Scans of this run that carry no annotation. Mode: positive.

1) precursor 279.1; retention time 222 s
49.3(232),67.6(197),105.1(189),116.6(248),116.9(193),132.1(236),133.9(181),144.0(181),
147.1(999),155.0(216),162.9(220),194.0(197),198.9(197),199.9(185),203.9(181),218.9(185),
221.9(177),224.9(177),231.0(189),239.9(220),241.9(185),259.1(181)

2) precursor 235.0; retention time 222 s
63.8(289),93.8(361),107.8(316),121.0(244),125.9(272),140.9(278),141.5(294),154.9(239),
170.4(339),175.0(255),177.9(316),178.9(261),180.9(278),180.9(316),183.2(233),191.9(328),
198.9(389),199.0(255),200.9(228),217.0(255),218.9(283),234.9(999)

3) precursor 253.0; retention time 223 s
130.5(173),152.7(176),165.9(190),168.9(159),169.1(176),174.9(180),180.9(176),182.9(166),
197.4(173),198.0(204),198.9(346),200.9(156),201.9(408),203.9(166),208.9(249),210.9(187),
216.9(653),220.2(166),234.9(999),236.9(180),252.9(335),253.0(287)

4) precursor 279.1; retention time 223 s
53.4(144),120.9(122),142.1(130),147.1(999),148.1(110),149.0(93),165.9(113),180.9(102),
183.0(167),187.4(144),194.9(181),198.9(119),216.9(153),228.2(119),230.9(113),231.4(170),
237.0(136),237.9(156),238.0(102),239.9(153),250.9(116),272.9(167)

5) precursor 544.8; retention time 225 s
102.0(329),143.1(299),173.0(293),226.0(293),235.4(323),255.6(365),291.5(377),330.5(311),
337.4(317),339.5(323),368.5(305),370.9(508),377.1(323),386.5(347),387.1(425),395.5(999),
396.0(335),404.5(353),410.8(431),413.8(395),428.8(305),458.9(305)

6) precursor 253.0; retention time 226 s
65.7(364),78.3(357),95.3(337),107.1(324),139.0(357),151.1(344),155.9(417),176.9(324),
178.9(370),183.4(377),185.3(304),185.9(337),194.9(615),198.9(840),199.9(417),208.9(496),
209.4(318),216.9(635),235.0(926),235.9(417),253.0(999),253.0(463)

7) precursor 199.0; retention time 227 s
81.8(231),89.4(281),103.0(241),103.4(226),106.4(221),115.4(226),116.7(271),116.9(371),
118.0(231),120.9(452),122.9(658),125.0(251),126.9(351),134.9(276),139.0(472),141.0(492),
153.0(296),157.0(783),159.0(999),175.0(683),177.0(377),194.9(276)

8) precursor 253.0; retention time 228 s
51.9(242),74.1(263),101.2(330),119.2(263),128.5(263),131.4(258),138.9(232),139.0(283),
143.1(293),159.9(232),164.6(258),180.9(299),183.9(288),188.9(242),192.9(283),198.9(350),
200.9(232),213.4(258),216.9(386),234.9(999),236.0(288),236.9(268)

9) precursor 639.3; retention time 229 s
73.0(358),143.1(763),155.1(999),169.1(378),171.1(844),173.1(628),194.1(446),221.6(419),
279.2(364),285.1(425),329.2(391),353.2(432),391.4(419),442.2(398),455.2(364),487.8(391),
495.3(452),496.8(500),509.6(472),575.2(439),612.3(459),613.3(371)

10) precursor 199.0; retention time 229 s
63.8(240),64.9(321),66.0(203),84.5(190),95.0(208),98.0(226),107.0(244),120.9(181),
133.2(176),139.0(529),141.0(348),147.1(217),149.1(172),152.9(176),157.0(344),159.0(190),
162.0(267),175.0(999),176.0(235),177.0(249),178.0(249),178.9(199)

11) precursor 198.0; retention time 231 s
63.2(287),72.6(242),94.5(302),114.3(272),116.9(223),120.9(806),126.5(267),128.1(252),
137.3(247),139.0(663),139.0(400),141.0(336),151.0(252),157.0(786),158.0(396),159.0(415),
160.9(223),168.9(232),175.0(999),176.9(321),177.0(465),193.0(247)

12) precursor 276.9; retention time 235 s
61.1(288),71.8(310),111.8(244),124.8(266),138.2(261),146.3(255),153.0(233),164.0(358),
169.9(282),181.0(233),198.9(657),199.5(304),200.9(288),213.9(233),216.9(727),217.9(282),
235.0(999),236.0(255),243.9(244),244.9(255),253.0(429),253.9(250)

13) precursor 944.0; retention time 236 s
120.1(783),171.1(402),176.8(412),188.1(536),189.1(433),256.2(453),260.1(433),272.1(546),
272.1(453),286.1(639),300.1(443),311.1(453),418.1(546),431.2(433),450.3(412),544.3(669),
610.3(422),618.3(412),755.8(463),777.3(433),942.1(505),944.0(999)

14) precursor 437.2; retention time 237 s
111.1(348),119.9(447),129.1(348),153.1(348),171.1(348),235.1(333),242.1(333),244.2(340),
258.2(568),280.1(348),281.6(379),295.1(325),312.9(363),326.8(462),336.4(333),359.5(416),
377.2(348),378.9(348),409.2(379),435.3(431),437.2(999),437.3(416)

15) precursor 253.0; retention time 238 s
75.9(254),77.6(316),150.9(288),157.0(282),158.9(265),159.9(316),165.9(310),166.1(333),
180.9(277),182.9(333),183.1(310),191.9(305),194.9(299),198.9(841),199.9(271),201.9(260),
208.9(288),216.9(801),217.9(480),234.9(999),236.0(310),253.0(390)

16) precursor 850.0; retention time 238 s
183.1(336),194.2(492),227.9(453),240.4(398),325.2(336),327.1(351),390.6(336),459.2(398),
516.3(336),525.2(359),528.8(336),587.7(484),606.8(570),612.3(406),621.3(382),632.8(343),
647.3(460),653.2(507),662.3(476),687.7(445),808.0(999),847.9(398)

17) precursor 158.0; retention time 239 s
98.0(608),107.0(615),107.5(340),110.0(179),116.0(314),116.9(224),125.0(269),131.0(288),
134.0(999),134.5(295),135.0(410),136.0(256),143.0(403),153.0(320),154.9(243)

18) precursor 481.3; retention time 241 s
138.1(249),162.7(164),167.1(228),191.1(240),230.0(164),237.1(194),298.9(156),311.1(177),
314.2(160),317.4(148),324.6(211),374.8(173),388.5(198),394.8(202),397.8(245),398.2(173),
408.2(223),410.2(160),442.8(194),475.2(211),481.3(999),481.3(460)

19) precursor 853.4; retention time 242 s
110.1(405),169.1(376),171.1(861),172.4(427),175.1(376),202.1(391),214.1(550),242.1(999),
243.1(449),246.1(376),268.1(384),313.2(434),381.2(398),483.0(384),525.0(391),642.8(384),
669.0(427),692.2(420),714.2(398),722.8(376),740.9(413),808.0(478)

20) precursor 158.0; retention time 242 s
88.9(276),98.0(377),99.0(484),116.0(333),116.9(276),117.0(283),125.0(283),126.1(113),
131.0(232),134.0(766),134.5(289),134.6(119),134.9(427),136.0(270),138.0(226),143.0(999),
143.1(50),143.1(88),153.0(207)

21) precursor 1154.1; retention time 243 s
51.7(339),58.2(339),129.7(285),159.1(259),191.0(410),250.9(357),256.1(330),292.2(268),
327.1(375),371.2(366),502.1(268),566.8(464),820.6(294),845.3(428),873.9(366),923.0(285),
944.0(999),945.0(660),945.6(303),976.9(392),1010.6(357),1144.5(303)

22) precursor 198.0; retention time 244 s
50.0(210),56.9(266),76.4(230),83.8(200),99.9(241),107.9(215),113.3(261),120.0(251),
123.0(389),127.7(241),132.4(333),139.0(369),141.0(261),151.0(236),157.0(999),159.0(338),
162.5(292),175.0(225),177.0(717),193.0(282),194.9(297),195.0(236)

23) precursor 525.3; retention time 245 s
53.2(167),139.1(197),183.1(170),211.1(190),224.2(170),311.6(193),313.0(174),357.3(229),
359.9(177),364.0(190),375.0(167),391.7(170),405.1(180),405.5(177),436.7(190),453.5(187),
459.8(183),493.2(187),505.5(203),505.8(197),516.7(193),525.3(999)

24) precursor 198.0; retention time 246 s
67.5(422),72.2(505),88.5(679),116.9(741),119.8(433),121.0(453),123.0(525),130.2(525),
134.1(484),138.0(422),138.7(556),139.0(741),141.0(999),153.7(587),154.0(463),157.0(659),
159.0(412),163.2(484),169.9(433),170.0(474),177.0(711),194.9(525)

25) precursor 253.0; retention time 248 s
75.7(175),90.2(161),114.2(148),115.1(145),120.9(141),179.6(198),191.0(188),194.9(151),
198.9(999),199.0(161),199.4(168),199.9(185),200.9(229),203.9(172),208.9(225),212.9(225),
215.2(188),216.9(484),221.4(215),223.9(209),228.9(155),235.0(763)

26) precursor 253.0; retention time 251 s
48.9(215),53.1(215),77.8(309),90.9(206),98.5(206),148.0(274),148.7(269),151.0(240),
158.9(318),170.1(206),178.9(240),183.4(250),187.6(230),198.9(407),213.0(269),216.9(539),
222.9(264),223.9(260),231.4(255),232.8(220),235.0(999),253.0(309)

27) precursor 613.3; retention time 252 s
110.7(463),124.1(484),129.1(494),171.1(546),227.1(453),250.2(463),263.0(659),308.0(422),
323.1(453),349.4(999),351.2(443),360.3(711),415.0(402),425.0(412),479.2(505),503.7(433),
509.8(422),521.2(474),565.8(639),567.3(402),567.7(402),613.4(968)

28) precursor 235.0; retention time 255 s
128.1(257),131.1(233),132.9(213),133.1(262),133.6(218),135.0(281),144.1(213),146.1(306),
152.0(218),153.3(252),154.0(247),168.5(267),180.1(242),180.9(228),186.9(276),195.0(228),
198.9(999),200.0(223),210.9(238),216.9(437),218.9(325),235.0(475)

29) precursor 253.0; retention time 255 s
100.3(221),104.7(221),130.0(270),145.1(221),154.9(297),157.0(308),164.9(232),171.0(227),
175.0(221),180.6(286),194.0(227),195.9(221),198.9(540),199.1(259),200.9(265),216.9(513),
217.9(405),229.9(281),230.9(340),234.9(999),236.9(540),252.9(292)

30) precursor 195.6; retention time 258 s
55.1(192),73.0(180),98.1(164),100.9(180),102.3(164),107.9(176),121.0(225),127.0(164),
130.1(225),134.9(172),135.9(164),139.0(999),152.9(192),157.0(598),159.0(209),170.0(160),
170.9(151),172.0(205),175.0(549),177.0(160),177.0(209),193.0(180)

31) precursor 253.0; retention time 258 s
59.1(264),60.1(233),72.5(243),79.2(259),88.2(291),126.6(233),129.0(285),133.3(248),
170.0(233),173.0(317),175.9(301),178.9(317),180.9(301),198.9(233),198.9(613),199.9(275),
208.9(238),216.9(639),219.9(291),235.0(999),235.0(418),253.0(428)

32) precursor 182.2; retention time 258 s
89.0(500),98.0(490),99.0(345),116.0(545),116.9(336),120.7(336),120.9(336),121.0(400),
122.4(291),125.0(500),134.0(445),134.9(726),135.3(418),139.0(999),141.0(309),143.0(490),
157.0(336),159.0(327),159.0(481),171.0(427),173.0(345),175.0(345)

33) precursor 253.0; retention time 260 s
107.1(186),115.1(200),132.0(253),132.9(191),140.0(191),144.0(186),157.0(182),173.1(182),
180.9(346),183.9(231),193.0(253),198.9(604),208.9(200),216.9(222),217.5(195),230.9(213),
234.5(253),234.9(999),236.0(226),236.9(186),237.0(240),239.4(178)

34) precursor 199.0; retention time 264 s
57.7(300),95.6(319),108.0(312),111.9(300),121.0(506),122.9(549),134.0(350),137.0(312),
138.9(543),139.0(319),139.9(306),141.0(493),141.6(337),154.2(325),157.0(999),158.0(312),
159.0(331),162.4(362),168.9(312),175.0(462),176.0(343),177.0(687)

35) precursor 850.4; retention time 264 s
109.2(528),130.1(655),133.1(505),194.0(723),216.8(517),268.0(505),297.2(517),301.8(655),
365.2(528),422.2(999),423.2(896),439.2(551),487.7(517),525.8(666),582.7(517),604.7(850),
647.8(574),700.2(758),712.3(574),725.7(562),804.4(792),808.0(964)

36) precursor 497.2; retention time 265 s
69.9(115),152.1(96),171.5(95),187.5(95),188.1(113),228.6(95),253.1(126),277.1(95),
286.9(98),293.1(113),298.9(119),302.3(107),313.4(106),315.1(270),331.1(139),332.1(999),
333.1(306),334.4(98),335.9(102),335.9(96),350.1(132),385.8(102)

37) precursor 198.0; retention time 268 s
46.9(542),47.6(691),50.5(478),51.7(478),62.4(414),107.0(670),121.0(457),121.3(425),
122.4(404),122.9(404),136.5(446),139.0(468),141.0(946),146.9(553),151.0(627),152.9(500),
157.0(957),158.0(414),159.0(638),165.7(563),175.0(999),177.0(531)

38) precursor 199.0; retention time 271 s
46.8(340),65.8(241),83.6(274),105.5(225),116.9(247),121.0(307),122.0(258),122.9(280),
134.9(258),139.0(950),139.9(236),141.0(296),142.0(230),157.0(708),158.0(302),159.0(456),
169.0(269),173.9(230),175.0(779),176.0(269),177.0(999),195.0(258)

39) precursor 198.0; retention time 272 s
95.1(365),103.3(314),111.6(321),121.0(970),122.7(394),131.1(321),138.7(401),139.0(999),
140.9(430),141.0(576),142.0(321),144.3(387),157.0(875),158.0(759),159.0(671),162.0(365),
166.6(350),169.0(372),175.0(569),177.0(693),180.0(379),193.0(460)

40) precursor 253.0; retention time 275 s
97.2(197),111.3(225),118.7(197),119.0(190),121.0(178),128.3(174),135.1(182),136.0(166),
139.0(163),140.9(155),155.0(221),170.0(197),179.2(155),198.9(383),199.9(213),216.9(170),
218.9(163),234.9(999),235.3(182),235.9(217),248.9(213),253.0(279)

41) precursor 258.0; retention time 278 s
72.3(279),139.0(315),139.1(400),176.9(375),176.9(248),183.4(248),194.0(297),196.0(248),
196.9(254),197.0(230),198.9(642),198.9(315),200.9(254),211.1(309),216.9(490),217.0(309),
218.3(242),234.0(236),234.9(999),236.9(509),239.9(242),252.9(545)

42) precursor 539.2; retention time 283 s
133.0(290),149.9(301),225.9(274),229.1(317),232.9(354),302.5(317),312.5(306),332.1(612),
332.1(317),333.1(999),346.9(279),348.5(537),356.1(392),368.5(279),374.1(763),377.9(322),
390.3(354),395.5(360),396.0(295),400.3(301),409.2(279),433.5(285)

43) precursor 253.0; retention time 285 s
54.7(243),61.7(232),80.2(237),89.2(232),96.9(270),129.1(265),144.0(232),151.0(243),
159.1(265),167.9(237),170.0(265),180.9(237),181.9(260),190.2(265),198.9(999),199.9(243),
199.9(237),200.9(226),211.0(260),216.9(613),235.0(977),243.9(287)

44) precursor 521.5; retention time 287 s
151.0(735),193.9(624),203.5(555),211.5(666),237.0(819),243.1(569),246.5(791),252.0(763),
263.4(707),319.6(555),325.1(666),326.8(666),339.5(999),364.3(652),368.6(597),376.5(777),
395.5(694),397.2(666),415.5(666),432.2(777),433.9(763),433.9(555)

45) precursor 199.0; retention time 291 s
52.3(314),76.3(302),87.8(279),93.6(331),96.0(285),116.9(314),120.9(441),122.9(296),
132.5(244),137.0(279),139.0(999),141.0(465),155.0(430),156.9(244),157.0(767),159.0(616),
160.0(256),168.9(267),175.0(674),176.0(285),177.0(947),193.0(285)

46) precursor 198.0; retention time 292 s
73.5(232),73.5(257),74.8(277),94.3(307),121.0(272),123.0(232),139.0(232),139.9(218),
140.1(242),141.0(435),155.0(267),156.0(218),156.8(287),157.0(999),158.0(237),159.0(208),
159.9(218),162.8(242),173.6(218),175.0(900),176.6(228),177.0(371)

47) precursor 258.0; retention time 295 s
92.3(351),144.0(276),158.9(303),184.9(303),191.9(358),198.9(393),198.9(338),200.9(227),
200.9(227),208.9(214),209.0(214),212.9(241),216.9(469),218.9(303),220.9(365),230.2(276),
234.9(999),235.0(214),236.9(517),237.3(379),240.0(269),253.0(296)

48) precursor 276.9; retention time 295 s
50.2(273),101.0(262),116.9(335),120.1(290),144.5(268),162.0(329),179.9(234),183.9(246),
192.2(234),198.9(441),199.0(296),199.9(262),209.0(357),211.4(273),212.9(290),219.0(229),
220.2(246),224.9(296),229.9(296),235.0(999),252.9(296),253.0(251)

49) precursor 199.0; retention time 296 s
67.2(179),73.7(194),89.0(168),102.4(171),121.0(391),121.0(231),122.9(212),139.0(485),
139.9(164),141.0(332),151.0(171),156.9(179),157.0(231),159.0(887),175.0(999),176.0(179),
177.0(414),193.8(164),194.0(168),194.9(175),195.0(186),195.0(190)

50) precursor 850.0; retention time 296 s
180.1(267),183.1(267),237.9(239),247.1(331),250.7(232),265.0(359),299.9(232),304.2(352),
318.1(239),326.2(281),422.8(253),544.0(331),564.0(246),640.4(338),645.2(352),660.2(246),
676.0(239),703.7(359),807.5(239),808.0(999),809.0(366),809.0(295)

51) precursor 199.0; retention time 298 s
57.9(303),76.4(315),111.0(285),115.2(315),120.3(309),121.0(999),134.9(482),139.0(809),
139.0(303),140.0(434),141.0(803),157.0(636),157.1(274),158.0(274),159.0(666),159.0(309),
171.0(321),173.1(297),175.0(904),176.0(309),177.0(422),195.0(327)

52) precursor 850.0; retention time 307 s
176.0(357),200.0(262),238.1(278),292.1(254),333.6(365),419.4(309),505.3(254),509.2(325),
521.0(238),544.0(396),562.8(254),580.0(373),598.7(595),638.7(301),676.0(285),788.6(230),
793.3(214),804.4(349),808.0(254),808.0(999),809.0(254),810.2(301)

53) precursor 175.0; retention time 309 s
50.6(257),77.8(181),78.7(176),79.6(48),116.9(171),133.0(176),139.0(385),139.1(228),
146.3(238),149.1(166),157.0(419),158.0(171),159.0(238),174.8(162),175.0(999)

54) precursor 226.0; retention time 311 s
48.2(309),98.0(341),100.9(262),105.0(333),119.0(396),121.0(587),121.6(111),121.9(333),
123.0(301),123.7(166),139.0(373),150.0(317),157.0(999),158.1(151),165.2(214),167.0(611),
167.9(214),169.0(278),175.0(262),185.0(476),185.9(278),209.0(333)

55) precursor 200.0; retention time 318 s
63.6(362),87.6(370),115.1(362),121.0(385),122.9(684),134.9(433),139.0(370),139.1(322),
141.0(621),142.9(315),154.5(362),157.0(999),159.0(456),159.0(322),160.0(346),161.0(330),
175.0(425),175.0(606),176.0(393),177.0(677),185.1(354),195.0(433)

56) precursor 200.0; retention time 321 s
68.6(199),79.5(252),107.8(194),113.0(247),116.9(209),116.9(199),120.2(286),121.0(466),
122.9(349),130.1(194),139.0(999),140.0(218),141.0(179),150.2(242),157.0(223),159.0(514),
160.0(233),175.0(742),176.0(213),177.0(495),180.9(213),195.0(184)

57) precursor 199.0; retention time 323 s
62.9(241),76.2(299),78.9(270),100.7(230),118.9(287),122.9(276),123.5(247),139.0(500),
140.0(287),145.9(247),151.0(235),157.0(609),159.0(505),167.0(454),168.0(293),171.0(442),
175.0(459),177.0(253),177.0(999),186.9(247),189.3(235),194.9(350)

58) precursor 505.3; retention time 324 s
151.1(221),185.1(281),193.0(221),206.0(184),219.1(184),253.0(194),256.9(194),307.3(238),
313.4(270),320.8(270),380.4(178),385.2(216),395.9(216),396.9(254),408.3(297),428.3(319),
433.2(248),443.1(265),446.9(205),450.9(216),456.9(308),505.3(999)

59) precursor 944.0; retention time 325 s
87.1(294),356.2(277),386.0(321),407.2(294),470.2(357),662.8(303),685.8(392),686.7(205),
698.3(500),720.7(187),724.3(152),728.3(312),728.9(214),746.7(250),751.9(259),758.6(419),
807.1(321),862.7(312),862.9(277),924.4(375),944.0(999),944.2(161)

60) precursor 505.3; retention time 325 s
107.0(281),124.8(363),172.0(252),221.0(429),284.9(266),301.2(259),304.9(414),314.9(237),
350.9(377),368.9(333),390.3(296),395.9(252),407.4(459),431.2(252),444.9(363),445.8(274),
447.7(252),447.8(244),449.3(326),488.2(289),503.3(296),505.3(999)

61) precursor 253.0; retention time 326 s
57.2(197),71.6(193),84.3(230),130.9(181),147.9(238),160.9(189),168.9(205),174.9(201),
177.0(205),184.9(185),186.9(238),192.5(193),197.4(218),198.9(286),215.0(254),216.9(262),
217.9(210),219.9(218),234.9(999),236.9(395),248.9(197),253.0(262)

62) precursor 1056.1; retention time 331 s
79.5(98),79.8(86),135.1(138),196.1(230),366.9(126),420.1(201),658.7(80),676.1(121),
677.7(166),679.0(161),690.3(195),741.7(212),756.7(121),779.8(155),786.1(224),861.5(316),
888.2(339),904.1(190),936.7(178),944.0(999),945.0(344),960.3(201)

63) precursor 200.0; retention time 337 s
68.8(384),97.0(284),112.7(415),123.0(361),129.0(569),130.0(400),139.0(938),141.0(999),
141.0(400),145.3(307),155.0(384),157.0(338),158.0(707),158.1(392),159.0(753),160.0(438),
170.0(315),175.0(315),176.0(346),177.0(530),195.0(307),197.0(338)

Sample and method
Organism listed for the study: Actinomyces
MS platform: maXis
Study: ICBG Stuffs Upload
Keywords: proteomics
